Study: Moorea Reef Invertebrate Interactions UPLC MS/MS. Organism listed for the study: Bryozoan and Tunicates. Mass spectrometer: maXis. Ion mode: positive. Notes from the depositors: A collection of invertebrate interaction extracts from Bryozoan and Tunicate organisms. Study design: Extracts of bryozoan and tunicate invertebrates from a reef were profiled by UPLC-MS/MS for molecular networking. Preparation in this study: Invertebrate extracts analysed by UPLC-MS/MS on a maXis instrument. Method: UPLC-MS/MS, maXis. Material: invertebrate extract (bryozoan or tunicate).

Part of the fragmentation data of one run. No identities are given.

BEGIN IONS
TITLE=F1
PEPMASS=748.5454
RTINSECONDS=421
58.9169 5
95.0875 5
120.9658 6
124.9977 5
126.0539 4
145.0998 6
146.9768 4
168.0789 4
168.9801 6
170.2000 4
184.0387 4
184.0723 100
185.0735 11
329.1788 4
361.2667 9
364.2716 4
378.2575 4
419.1544 4
436.2197 5
438.8532 4
528.9517 5
537.7803 4
556.1865 5
556.7543 4
563.5364 18
564.5471 5
565.5413 4
595.2037 4
601.6700 5
603.3934 4
616.3508 5
619.5547 5
622.2260 4
731.5668 6
746.4411 4
746.6150 6
END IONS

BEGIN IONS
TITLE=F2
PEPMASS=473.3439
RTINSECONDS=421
75.0534 12
94.0720 17
109.0632 18
135.1144 24
136.9307 18
155.0839 13
161.9651 29
165.0884 25
174.8449 13
176.9870 21
181.9777 19
184.0711 14
197.9787 21
247.9299 22
273.2323 29
280.8597 14
285.0048 20
300.2910 15
308.7563 28
337.1585 16
342.8394 34
352.9035 21
356.1767 16
362.2420 26
363.2762 13
366.8560 14
368.2860 17
377.3221 20
390.8044 15
401.6721 24
401.7239 14
411.8125 18
414.1973 15
443.1973 14
460.2879 15
473.3423 100
END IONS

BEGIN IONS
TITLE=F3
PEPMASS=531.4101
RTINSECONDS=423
69.9898 10
99.0732 9
102.0903 10
104.1066 19
123.0794 13
139.9563 9
140.8781 12
157.0916 9
162.9359 10
170.0340 9
209.7975 11
219.1766 27
228.2318 100
229.2357 20
230.2401 9
251.1818 10
256.2628 39
259.1697 9
274.2794 9
305.2051 11
308.2461 10
312.2961 8
361.8066 9
366.3362 9
397.8344 8
402.7689 11
456.8676 8
468.1987 12
472.4042 8
473.2987 16
474.6895 9
478.3757 8
483.3960 8
528.3801 8
529.5008 10
531.4062 25
END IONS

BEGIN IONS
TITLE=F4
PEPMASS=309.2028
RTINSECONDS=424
137.0043 63
163.0477 26
194.9205 32
214.0014 27
219.0882 100
225.9476 56
234.9509 50
240.9458 33
242.9165 46
250.9487 32
252.9597 23
267.0896 31
294.9178 44
296.1110 22
END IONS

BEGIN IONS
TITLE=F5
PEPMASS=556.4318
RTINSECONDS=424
66.9470 15
68.9041 13
121.0183 16
139.9495 19
167.0003 19
180.9328 13
200.7927 20
220.9321 14
223.1519 18
228.1594 22
240.2362 17
256.2605 100
257.1097 13
257.2994 12
258.3021 15
270.2763 26
284.3003 17
286.3125 20
292.8957 18
301.1947 16
313.3198 14
341.1730 15
355.2200 14
404.8033 13
405.8604 21
430.8897 16
444.7940 13
455.2408 12
460.3348 12
464.3849 17
495.2796 14
533.8899 12
543.3573 16
553.4029 15
554.4112 13
556.4351 43
END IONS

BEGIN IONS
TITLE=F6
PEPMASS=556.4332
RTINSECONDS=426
97.0702 17
147.0010 19
200.2042 21
213.0802 15
220.9352 18
241.2362 21
242.9290 17
256.0631 14
256.2610 100
257.2686 40
273.0648 19
284.2993 58
285.2955 14
308.2219 15
318.2966 20
352.2986 23
361.3077 16
364.8816 26
409.2737 21
416.7840 19
426.3357 20
426.8287 24
431.7450 27
434.1868 14
456.8382 16
463.2842 15
486.2956 18
491.1410 18
500.4679 21
501.2068 17
512.1036 14
539.4794 26
551.6882 16
553.3835 21
554.1624 14
556.4342 50
END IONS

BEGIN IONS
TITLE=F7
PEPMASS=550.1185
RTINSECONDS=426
184.0685 19
185.0710 22
219.1620 17
229.1550 17
263.1356 17
277.1688 24
278.0834 17
288.9403 19
305.2053 23
307.2693 18
309.2071 25
310.2050 19
321.2024 18
358.3836 19
368.3281 17
370.8441 24
392.3355 22
397.7950 18
437.3141 22
452.8635 21
452.9651 18
462.1505 16
471.0395 19
489.4147 17
493.3961 20
498.4810 21
498.7874 19
507.4960 20
509.0897 100
509.1494 19
510.1054 29
511.0857 39
512.1287 24
520.3417 23
534.2752 17
547.3521 29
END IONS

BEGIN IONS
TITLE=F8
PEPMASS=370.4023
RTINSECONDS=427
52.0807 16
102.0892 13
171.0132 12
174.1828 26
180.9595 12
202.2129 14
214.9627 4
225.1142 14
230.2330 12
233.0645 17
253.1338 13
258.2774 13
260.8240 11
269.0451 2
312.3278 15
314.3413 10
334.2722 10
352.3917 26
353.3931 10
354.4033 9
370.4043 100
END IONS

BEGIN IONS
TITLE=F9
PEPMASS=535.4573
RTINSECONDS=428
76.8874 28
88.9824 30
103.0157 28
133.1174 25
134.9850 36
165.0883 20
184.0711 28
192.0708 20
204.8518 28
219.1705 28
222.9024 21
229.2330 100
256.2639 74
277.1984 25
300.2875 29
330.8880 22
343.1966 21
356.1841 21
396.3323 24
396.9067 22
405.2916 28
410.8926 23
421.9362 27
424.8994 23
426.1836 34
434.2695 25
441.2189 28
454.8590 21
454.9354 23
473.2737 22
474.3733 23
477.0760 23
477.2020 21
501.1264 28
532.3991 30
535.4550 55
END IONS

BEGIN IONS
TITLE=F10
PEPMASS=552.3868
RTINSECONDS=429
168.0662 28
184.0735 33
212.2391 18
219.1738 22
221.1126 21
254.0366 38
254.2459 32
256.2621 27
257.2713 22
265.1458 22
291.0573 20
320.8674 20
322.1870 41
341.1696 28
342.1769 24
386.2138 20
392.2095 21
392.8282 26
395.4817 24
402.2584 20
411.1913 29
419.3136 29
430.8239 22
437.8041 26
448.7166 20
455.7888 20
456.8084 19
487.3445 29
509.1059 25
533.4997 20
549.3690 28
550.3297 21
550.4429 86
550.4930 23
550.5303 20
552.3870 100
END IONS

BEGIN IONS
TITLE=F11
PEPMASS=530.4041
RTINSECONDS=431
128.0470 8
144.9368 13
227.9852 12
228.2296 100
229.2330 14
229.9234 9
240.9119 9
253.1623 11
256.2621 11
259.1692 7
261.1242 14
286.2760 7
300.2863 16
301.2638 7
311.2988 7
316.9920 12
329.2403 7
341.1768 8
343.1856 7
349.2178 11
354.8191 8
374.8073 8
385.1785 11
394.2366 11
395.9840 8
400.7876 11
423.7850 10
451.2733 8
456.9613 9
472.2834 7
473.3134 8
474.3176 9
483.3918 11
506.8195 7
512.3825 8
530.4017 81
END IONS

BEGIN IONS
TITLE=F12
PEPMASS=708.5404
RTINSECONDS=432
51.0496 25
146.0019 13
164.0015 19
172.1152 22
182.0636 16
184.0727 100
185.0736 20
186.0761 23
198.9650 22
233.2285 18
243.0374 13
244.1053 14
295.0886 29
379.3222 21
383.2798 17
395.3273 20
400.2622 18
418.8736 13
421.2176 17
451.1550 18
469.2453 12
477.4193 17
478.7762 17
486.2779 20
572.7444 20
580.9033 24
612.8107 27
644.7173 25
655.3511 21
662.7703 18
667.4432 17
667.4895 19
691.5353 22
705.3914 18
706.5646 13
708.5389 70
END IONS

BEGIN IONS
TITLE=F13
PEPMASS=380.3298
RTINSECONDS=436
125.0555 27
127.0340 28
136.1174 23
136.9238 22
143.0869 20
144.0784 21
155.0863 23
155.1086 26
162.9436 26
171.0314 22
172.1166 24
173.1161 40
180.9515 18
184.0711 27
188.0265 20
189.1628 40
195.1149 25
207.1813 20
213.1934 29
219.1766 29
225.1710 32
249.1026 24
255.1790 25
258.2127 19
270.2258 18
273.2586 18
289.9012 26
295.2150 23
303.1828 27
313.2213 33
327.1720 20
331.2246 28
352.3003 24
355.2014 18
358.2555 22
380.3296 100
END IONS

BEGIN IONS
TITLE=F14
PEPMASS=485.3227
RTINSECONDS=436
131.1057 61
167.1108 61
177.0955 58
257.2716 53
262.9645 37
269.9774 40
278.8866 41
279.9005 44
280.8930 51
288.9199 36
327.7839 49
341.1621 44
352.8624 43
355.9290 52
356.9052 45
363.9740 43
366.1363 37
373.8837 55
393.3169 43
409.3104 40
424.2068 56
429.8648 40
430.8320 52
437.3223 54
441.2148 47
442.2222 37
445.3102 47
445.8182 63
446.8200 58
446.8603 70
453.2824 54
454.3120 100
459.8479 38
467.3072 55
474.2824 52
483.2693 51
END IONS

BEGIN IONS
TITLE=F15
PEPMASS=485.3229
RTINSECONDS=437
95.0894 19
139.1109 25
166.0609 20
173.0978 20
180.0564 25
199.0211 27
200.1985 18
208.1415 26
214.9219 23
229.1971 26
255.0869 18
256.2645 100
257.2548 20
264.1205 26
265.2531 18
285.3072 25
301.2466 22
302.9128 26
320.9100 29
325.2430 22
326.8735 19
343.1820 19
350.8664 28
350.8948 27
353.2660 33
405.2957 20
419.1733 20
419.2034 23
421.1359 20
428.3174 28
428.8774 21
437.3214 30
439.1743 20
446.8814 22
477.2325 17
485.3301 22
END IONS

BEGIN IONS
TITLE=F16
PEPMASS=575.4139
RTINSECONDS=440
120.9528 28
139.1507 65
157.1041 33
166.9695 41
188.0866 32
227.1002 37
254.1443 44
256.2700 34
272.2633 31
278.9032 37
284.2935 80
284.3203 36
290.1248 40
307.8448 32
311.2111 59
319.1559 42
319.1808 32
321.2379 24
341.2025 50
342.1842 44
342.8983 37
373.1610 34
398.9104 47
400.0354 26
414.8493 32
427.2601 34
431.3152 33
435.2192 30
460.8642 29
464.8223 26
476.8025 31
504.8557 27
516.3205 25
520.8044 32
531.4066 30
575.4142 100
END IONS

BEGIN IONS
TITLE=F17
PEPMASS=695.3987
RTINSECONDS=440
115.0335 36
135.0543 29
184.0630 23
188.0593 31
204.0856 27
277.1455 24
288.9233 34
289.9266 23
300.8876 30
303.1828 21
311.1655 21
329.3594 30
335.2591 31
364.2560 31
364.3043 27
395.2719 36
437.2922 19
437.3297 30
444.1400 25
467.2010 22
474.8109 21
488.1657 21
509.4962 25
510.8125 21
517.4103 23
555.8068 30
564.6810 25
577.5621 21
637.5258 20
639.0986 26
654.4858 21
659.3032 25
678.7077 22
693.2939 21
693.4152 28
695.3918 100
END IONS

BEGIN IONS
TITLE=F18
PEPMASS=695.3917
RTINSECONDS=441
184.0679 100
186.0706 35
208.9917 42
218.9322 28
223.9548 25
243.1986 23
268.1666 30
279.2605 36
288.9232 28
316.8680 28
336.2496 46
336.2739 32
363.2571 37
364.2623 32
365.1550 44
366.2961 22
389.2330 28
389.7629 33
392.8909 25
402.7649 25
414.8289 25
421.2256 22
435.9206 34
441.7788 25
444.8737 32
481.7880 28
497.7881 29
500.8681 25
517.4236 23
535.5087 25
550.5345 28
559.3572 25
667.4224 40
693.4612 29
693.5345 26
695.4001 54
END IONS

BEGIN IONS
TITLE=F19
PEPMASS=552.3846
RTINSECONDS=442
115.9633 15
187.1548 23
220.2054 23
223.0123 15
253.0356 20
284.2900 18
290.0535 14
296.2582 16
305.0661 20
317.1902 26
328.8902 12
341.1767 20
341.9376 12
343.1966 15
362.1888 16
379.2329 16
381.1798 16
400.2899 21
413.2505 14
419.8306 12
435.2108 23
437.2297 15
461.3466 14
465.2081 14
471.2118 14
472.1794 21
493.2632 17
522.3259 19
534.2897 17
543.6818 17
545.3434 19
549.2613 17
550.3292 16
550.4832 12
550.6186 17
552.3854 100
END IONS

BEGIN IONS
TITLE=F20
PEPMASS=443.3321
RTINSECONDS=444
107.0845 13
135.1238 11
143.9400 12
156.0365 10
160.8205 9
162.9462 12
177.1618 9
179.9737 13
184.0721 11
201.1989 10
213.1819 10
222.0334 9
222.9650 9
229.0768 9
244.8891 10
248.9929 10
281.2233 10
284.1360 14
295.1879 12
300.0775 11
300.9050 10
300.9464 10
307.3322 12
312.3264 30
315.2135 15
327.1974 9
335.2659 9
338.2991 12
353.2786 10
372.8846 15
378.2656 9
404.3075 10
409.3181 11
425.8144 10
441.2903 10
443.3341 100
END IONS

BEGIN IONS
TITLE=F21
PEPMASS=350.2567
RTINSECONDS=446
90.9045 31
99.0535 34
112.0285 69
123.1147 30
130.9993 56
135.0381 27
147.1191 29
194.1244 30
205.0483 23
219.1738 28
221.2338 37
223.0485 81
225.0367 28
231.1391 100
240.1376 32
241.1558 37
248.9394 30
253.1401 33
253.2414 27
260.1178 28
279.1590 31
282.2781 26
289.1228 26
293.8292 25
294.1464 32
295.0681 33
295.1911 55
313.2107 30
313.2726 71
316.1285 25
317.1372 34
329.8794 43
331.2108 99
331.2427 22
333.2185 22
335.1419 23
END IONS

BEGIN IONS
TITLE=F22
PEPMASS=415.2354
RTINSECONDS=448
109.1047 16
124.9932 14
125.0155 14
128.9859 18
146.1038 17
150.0355 23
161.1030 16
168.0634 16
184.0684 16
185.1331 14
203.1416 21
205.0767 15
216.9795 16
240.0482 14
246.7568 17
249.7967 16
257.1462 15
271.9876 14
280.0269 15
281.1497 20
288.1799 17
294.9037 16
295.1924 63
296.2068 19
313.2039 65
314.2029 25
319.2481 17
331.2114 100
332.2222 24
341.1729 16
345.2113 17
352.9070 16
355.2087 14
361.1978 15
364.3572 18
367.2216 15
END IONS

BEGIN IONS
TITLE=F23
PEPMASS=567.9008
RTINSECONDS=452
123.0441 26
125.1378 28
129.9603 19
166.0659 17
184.0738 23
218.1266 19
226.9486 16
235.1246 20
236.1291 18
292.8979 17
294.9334 21
311.2144 17
337.2935 19
341.1752 18
350.2517 22
350.7581 22
362.9273 17
381.0090 22
388.2408 21
402.7637 100
403.2675 45
403.7528 24
437.8329 24
443.2390 18
464.3535 35
498.4894 20
499.1827 17
512.7831 23
513.3186 19
513.8195 23
522.1759 17
529.1896 17
564.4491 17
564.5106 24
565.3560 41
566.3627 40
END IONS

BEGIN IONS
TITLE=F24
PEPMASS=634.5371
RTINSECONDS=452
158.9642 8
175.1473 9
226.9501 8
228.2252 9
268.2673 13
276.1758 8
284.9373 10
286.3155 8
301.2116 10
303.7576 9
304.2612 25
305.2292 11
307.1642 11
307.2339 7
352.3876 10
353.2661 100
354.2614 21
355.2834 8
358.0028 10
369.7259 7
371.1576 7
378.3190 8
380.1821 8
393.0884 14
449.1585 9
468.2542 10
475.4174 8
517.2557 10
525.1757 9
526.1796 9
561.8668 8
581.1710 14
581.2391 71
582.2446 30
582.3095 14
634.5425 9
END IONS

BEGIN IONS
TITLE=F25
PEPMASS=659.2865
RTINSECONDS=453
107.0637 18
109.1014 22
139.1153 17
177.1508 20
184.0661 21
204.0836 15
220.1786 15
222.8992 22
223.1457 18
240.0325 17
260.1624 21
267.1233 33
268.1288 25
269.1313 19
323.1843 41
324.1856 15
325.1815 17
335.2434 16
340.3466 21
364.1937 22
375.2343 17
381.1950 15
410.2111 21
411.2753 18
415.1747 37
433.1763 41
434.1902 17
471.2317 46
520.5269 18
521.4894 17
527.1824 16
583.2394 16
583.3788 17
595.1594 18
629.4052 19
659.2841 100
END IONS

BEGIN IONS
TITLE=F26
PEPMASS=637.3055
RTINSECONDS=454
135.1190 10
158.9668 10
199.8383 12
239.0415 14
240.9179 12
241.1804 11
247.2694 13
253.1051 12
259.1912 13
304.2573 27
305.2661 10
311.2915 12
313.2633 12
337.0232 12
338.0317 10
353.2639 100
353.3156 11
353.3929 10
354.2692 20
355.2669 14
357.2658 12
393.0804 27
402.7687 11
407.2719 10
421.3111 10
430.6996 14
443.3520 11
464.3391 12
493.7977 10
499.2045 10
525.1743 33
581.2415 69
582.2474 33
583.2329 12
634.6008 10
637.2985 16
END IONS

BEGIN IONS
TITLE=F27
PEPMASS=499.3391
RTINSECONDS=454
78.0111 21
110.0914 21
132.0981 22
150.0623 20
159.9387 22
163.1467 27
164.9094 25
168.2182 24
169.1274 19
191.1429 19
225.1678 27
244.2295 100
245.2313 21
246.2384 20
281.1196 24
283.2604 38
284.2594 34
285.2666 24
312.3171 19
313.2105 20
338.3387 25
357.2621 20
379.1437 27
381.2845 21
390.1949 26
394.8645 19
409.2612 19
414.2658 25
417.2304 22
432.6667 27
438.4448 20
439.4388 22
465.8130 19
473.2691 23
481.3558 25
485.3481 21
END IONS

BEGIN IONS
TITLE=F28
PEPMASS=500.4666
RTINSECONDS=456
112.0263 19
171.0600 14
171.0835 19
199.1866 17
200.1169 16
200.2025 16
206.9924 21
209.1413 21
218.2059 19
219.1677 19
227.2020 13
244.2256 100
245.2309 29
246.2292 16
263.2452 14
274.2426 16
283.2259 16
283.2626 73
283.2903 12
284.2693 16
307.1786 13
322.8561 26
341.1999 14
342.2393 14
343.1967 13
345.2706 19
350.2556 19
369.2370 21
390.2580 13
403.2761 13
411.9174 18
427.2642 20
429.2811 17
438.4279 18
482.3253 14
500.4728 46
END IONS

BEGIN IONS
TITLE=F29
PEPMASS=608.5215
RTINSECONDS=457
142.0254 10
178.0390 12
184.0748 11
189.1710 15
197.1316 15
197.8639 12
223.9638 14
243.1614 15
247.2383 13
277.1289 13
278.2458 11
279.1191 12
293.9247 15
296.2993 11
311.2917 11
338.3354 12
353.2647 100
354.2677 59
370.2351 13
381.1877 14
386.4207 17
395.2560 15
421.0297 10
429.2192 13
430.8195 11
438.8616 12
444.3201 11
445.3185 12
464.3463 13
484.7088 10
495.3283 10
515.7195 12
587.3688 13
605.2222 10
606.4180 15
606.5027 21
END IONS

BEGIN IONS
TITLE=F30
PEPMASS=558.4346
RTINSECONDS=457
88.9674 5
104.1046 8
158.9669 5
193.8279 7
222.0273 5
256.2627 100
257.2659 5
259.1692 5
277.1786 5
288.9131 6
295.1638 7
300.1807 7
304.2574 10
331.2282 7
332.2208 5
343.1561 6
347.0246 5
350.2332 5
350.8998 6
356.0753 6
389.7591 5
391.2547 6
395.2768 6
402.7650 7
416.4915 8
437.8205 7
448.2278 5
451.4845 7
452.0044 6
466.9859 5
493.0336 6
523.8727 5
540.4368 6
541.4304 6
555.2590 10
558.4358 69
END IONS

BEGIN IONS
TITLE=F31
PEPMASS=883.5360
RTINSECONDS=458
204.0868 6
218.9176 5
220.9322 6
279.3220 6
287.2288 6
331.2103 5
376.8974 5
390.8792 7
393.6959 7
409.6802 6
415.3235 5
426.2126 6
443.8971 6
451.2988 6
476.3945 5
505.2001 5
528.2205 6
531.1364 5
553.1141 6
553.2556 100
553.3948 5
554.2582 45
554.3066 5
555.2633 12
556.2761 6
558.4736 5
558.7886 5
627.5296 10
672.6125 5
722.4238 7
746.0287 6
748.2740 6
788.6414 5
817.5726 7
823.5322 5
839.3552 5
END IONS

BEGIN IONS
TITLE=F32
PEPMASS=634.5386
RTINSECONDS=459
111.0832 5
116.1005 5
149.1283 4
157.1017 5
184.0712 4
223.0897 4
226.9521 5
231.1375 6
233.1163 5
239.0602 5
275.1823 5
277.1787 4
303.1033 5
304.2560 12
305.1324 5
305.2722 5
309.2004 5
353.1802 5
353.2646 28
354.2238 5
354.2682 13
354.2971 5
356.2444 5
387.2933 5
393.0872 19
394.0812 6
450.1460 5
475.8129 4
494.8330 5
525.1774 25
526.1962 5
581.2449 100
581.3398 4
582.2426 12
587.3835 6
600.7926 5
END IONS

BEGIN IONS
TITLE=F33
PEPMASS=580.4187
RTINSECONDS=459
215.1755 6
231.1372 7
249.1087 6
251.1944 10
254.1409 7
259.1274 6
268.1502 6
284.2982 14
288.9570 8
325.1602 7
341.1839 7
343.1781 6
343.2075 7
371.2422 11
379.3568 8
388.9191 6
415.3150 8
417.2629 6
417.7872 8
422.1322 6
435.2172 8
445.1211 6
445.2805 6
460.3218 7
464.3461 7
510.1740 6
519.9194 8
557.2282 6
560.4443 6
574.2062 6
576.5010 6
577.4852 7
577.7386 6
578.4761 13
578.5102 10
580.4189 100
END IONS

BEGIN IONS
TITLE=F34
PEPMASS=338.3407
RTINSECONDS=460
96.0811 26
119.0484 22
129.0888 12
150.0916 30
152.1086 21
153.1184 30
224.1268 100
225.1291 17
236.8999 14
242.9226 18
257.1525 18
264.0880 3
268.9129 15
275.0467 13
275.0797 26
281.1730 21
295.1875 18
300.2840 18
318.3460 17
333.2546 16
336.2586 20
END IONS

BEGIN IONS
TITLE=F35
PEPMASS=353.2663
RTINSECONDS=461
86.9417 43
100.9908 66
105.0218 47
112.0238 29
122.0269 42
130.1599 31
131.0021 72
132.0061 36
133.0141 42
137.0983 43
142.1178 31
149.0113 32
153.0028 32
167.0208 29
192.1893 35
219.1790 30
223.0456 50
227.2109 34
241.1093 31
254.2456 32
284.3100 38
295.1872 70
296.1989 71
297.1900 37
297.9208 32
298.2023 32
299.1855 30
307.1888 31
308.2460 37
313.2050 100
314.2003 88
317.1937 31
321.3054 32
331.2126 98
332.2259 43
349.2250 37
END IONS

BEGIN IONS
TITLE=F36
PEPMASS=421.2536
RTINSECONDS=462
58.0817 22
76.8717 29
119.0901 40
124.9999 32
141.0977 26
143.0393 26
145.0947 21
147.1159 100
153.0593 33
171.0625 28
179.9682 21
180.1283 21
186.9969 26
192.9593 20
213.1236 21
222.8994 33
251.0210 25
280.0934 26
285.2901 25
287.1543 22
290.0771 24
301.1013 23
311.1898 27
313.2352 29
316.0081 23
317.1872 21
321.2020 22
321.8011 24
331.2063 21
335.2111 20
343.2259 22
353.2583 23
375.2461 20
392.2917 29
401.2653 20
418.3036 27
END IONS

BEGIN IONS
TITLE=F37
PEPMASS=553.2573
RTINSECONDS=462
153.0472 13
184.0658 24
223.0621 15
227.0822 20
251.1662 13
256.2622 86
263.1775 17
302.2105 21
313.1932 15
325.2753 15
342.1953 18
343.1953 15
350.9012 17
351.1422 18
353.2608 23
357.4203 14
360.1932 19
382.1943 15
390.4389 14
395.7942 18
396.2811 19
397.2993 14
417.1577 13
419.1879 24
421.2258 16
424.8176 15
429.8872 13
437.2299 15
438.2147 13
460.8046 13
462.2958 17
466.2944 21
489.1463 20
496.8791 15
551.3641 16
553.2562 100
END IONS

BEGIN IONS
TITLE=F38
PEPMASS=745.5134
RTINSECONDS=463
54.0745 7
102.9068 7
123.1104 9
127.1472 12
144.9320 7
170.1949 7
181.1630 10
184.0715 100
185.0705 9
191.1788 7
204.0811 7
207.1155 8
225.2516 7
273.1798 8
337.3011 7
339.2802 10
352.2798 14
379.2603 7
385.3152 8
416.3091 7
456.3324 8
536.6788 7
553.2595 7
561.5094 14
563.5385 41
564.5429 20
580.7597 8
580.9323 8
602.9835 9
605.4694 7
650.1275 7
677.3820 8
691.4205 7
726.2833 8
739.9620 9
742.5775 13
END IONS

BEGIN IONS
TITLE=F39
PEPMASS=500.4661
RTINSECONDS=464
107.0701 13
107.0845 19
111.1251 14
132.1039 17
158.9632 15
158.9820 17
160.0446 14
170.0264 14
173.8392 14
195.1179 14
200.0214 15
200.1705 13
200.1992 63
227.9554 15
244.2250 40
245.2309 27
262.2414 23
264.9099 13
283.2635 100
284.2695 14
298.1822 14
306.3114 15
314.2784 13
328.3209 13
328.3785 13
332.1895 19
341.1697 15
361.6557 13
396.9110 18
423.3145 16
450.8638 21
465.3502 14
468.3585 15
482.4624 19
490.5419 13
500.4720 37
END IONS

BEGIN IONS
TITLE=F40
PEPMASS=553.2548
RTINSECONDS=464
117.0733 12
183.0231 16
184.0713 15
187.1495 12
213.0048 12
226.9475 12
240.0947 10
256.2627 42
257.2645 12
274.2593 10
275.1691 11
283.2918 9
284.2836 10
288.9235 9
297.2418 10
300.9034 19
306.3149 9
343.1932 12
346.3212 12
350.8852 11
376.4227 13
394.8966 11
396.8476 12
405.2720 17
415.8143 13
419.1793 18
451.2947 14
475.3099 14
479.3120 18
502.2718 15
510.5251 9
546.3058 10
550.6296 19
551.3521 8
553.2543 100
END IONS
